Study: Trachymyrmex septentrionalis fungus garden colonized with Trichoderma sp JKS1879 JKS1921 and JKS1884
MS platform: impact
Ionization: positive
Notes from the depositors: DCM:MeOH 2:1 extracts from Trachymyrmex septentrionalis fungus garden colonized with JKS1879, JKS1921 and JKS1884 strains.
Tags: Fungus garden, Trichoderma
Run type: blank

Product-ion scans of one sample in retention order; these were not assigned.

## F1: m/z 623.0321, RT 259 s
623.0307;999
540.0051;902
477.9877;381
558.0151;322
475.9918;203
393.9693;188
455.9869;169
415.9721;119
413.9756;112
541.0083;112
331.9537;99
351.9590;69
457.9825;63
289.9434;53
287.9482;39
353.9537;38
290.9284;38
559.0178;38
395.9645;38
291.9368;37
478.9845;36

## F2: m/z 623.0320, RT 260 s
623.0331;999
540.0066;950
477.9897;369
558.0164;300
393.9695;191
475.9936;187
455.9867;178
413.9763;135
415.9716;120
541.0079;117
331.9528;94
351.9607;77
289.9434;62
457.9853;54
353.9541;54
373.9638;45
478.9887;41
395.9651;39
290.9277;39

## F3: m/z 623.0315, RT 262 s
623.0327;999
540.0063;967
477.9894;354
558.0168;326
475.9933;217
393.9705;198
455.9871;176
415.9723;130
413.9778;113
331.9547;105
541.0093;103
351.9598;73
457.9826;69
289.9428;55
353.9539;44
478.9850;42
395.9666;39

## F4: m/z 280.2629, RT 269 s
280.2633;999
149.0271;425
151.0329;120
119.0921;83
121.1073;82
207.0827;79
207.0470;76
127.0134;74
191.0880;70
219.0092;68
207.0230;66
211.0265;66
135.1199;60
227.1029;60
236.1264;60
191.0239;58
265.0199;56
217.0375;55
149.1018;54
183.0879;53
163.1252;52

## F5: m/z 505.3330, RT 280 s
505.3355;999
250.1844;76
191.1064;64
301.0735;56
249.1530;55
278.1429;55
205.0344;55
207.0394;49
459.9742;48
133.0901;45
371.1792;43
319.1278;43
324.0122;41
160.9915;41
484.0804;41
223.0906;40
171.0525;39
325.0165;38
469.0901;38
243.0645;37
377.0054;37
332.9782;37
121.0231;36
181.0366;35
195.1360;35

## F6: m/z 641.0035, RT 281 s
602.0240;999
603.0361;205
601.9651;160
640.9963;146
352.8927;130
631.0059;121
371.2033;115
334.2432;113
354.0882;113
347.1367;111
390.9551;111
261.1559;106
518.9094;103
211.0239;101
146.9621;100
149.0569;100
288.9918;100
319.1849;100
607.0468;100
193.0594;96
247.0855;95
598.0453;95
579.0274;93
179.1257;91
329.1291;91
546.7824;90

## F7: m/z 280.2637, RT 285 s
280.2621;999
219.0567;260
149.0262;242
121.0309;137
199.0745;99
201.0472;73
109.1043;67
131.0896;67
219.0133;66
124.0702;63
193.1638;60
98.0505;59
179.1082;59
186.9915;57
180.1769;56
112.0818;55
161.1012;55
216.0576;55
245.2282;55

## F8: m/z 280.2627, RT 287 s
280.2629;999
149.0246;249
219.0599;133
159.1170;76
245.0721;69
109.1059;62
141.1080;58
150.0272;58
205.1040;57
123.1202;56
202.0696;56
152.1383;52
237.1480;52
121.1045;51
192.0941;51
242.0979;51
148.0148;50
204.1036;50
178.0826;48
117.0719;47
202.1100;46
240.0915;46
213.9641;45

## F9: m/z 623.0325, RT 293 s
623.0324;999
540.0067;953
477.9896;333
558.0166;296
393.9705;205
455.9869;203
475.9937;198
415.9726;129
413.9769;123
541.0090;112
331.9547;96
351.9594;69
457.9809;60
289.9443;56
478.9877;51
353.9568;40
333.9487;40

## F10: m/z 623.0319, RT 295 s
623.0317;999
540.0059;933
477.9887;373
558.0165;313
475.9928;222
455.9874;195
393.9705;195
413.9758;141
415.9726;129
331.9529;109
541.0087;104
351.9597;85
289.9435;60
457.9849;56
559.0171;45
478.9884;45
290.9257;44
291.9388;43
353.9561;42
287.9483;41
329.9575;40
395.9676;39

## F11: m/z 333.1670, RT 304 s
333.1644;999
277.1082;129
225.0444;117
138.1364;71
184.9211;67
249.0297;63
331.2215;61
295.0157;60
145.0515;58
191.0791;58
158.1019;57
262.0041;57
135.0847;56
141.1275;56
259.1373;55
295.1181;54
140.0480;53
235.1731;51
213.0185;50
285.0438;49
329.1930;48
120.0891;47
221.0325;47
291.0335;47
175.0798;46
285.1440;46

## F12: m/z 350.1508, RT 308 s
165.0485;999
163.0338;952
345.2271;236
174.1292;225
164.0422;172
166.0495;141
329.1976;132
348.2596;107
158.0921;100
167.0420;94
346.2370;91
159.1051;89
136.0225;83
151.0772;83
172.1161;83
113.0605;80
330.2246;79
131.0808;78
204.0655;68
95.0558;67
294.1087;66
315.1797;65
333.0981;65
164.0055;63
132.0751;62
309.2063;61
192.0272;60
123.0826;58
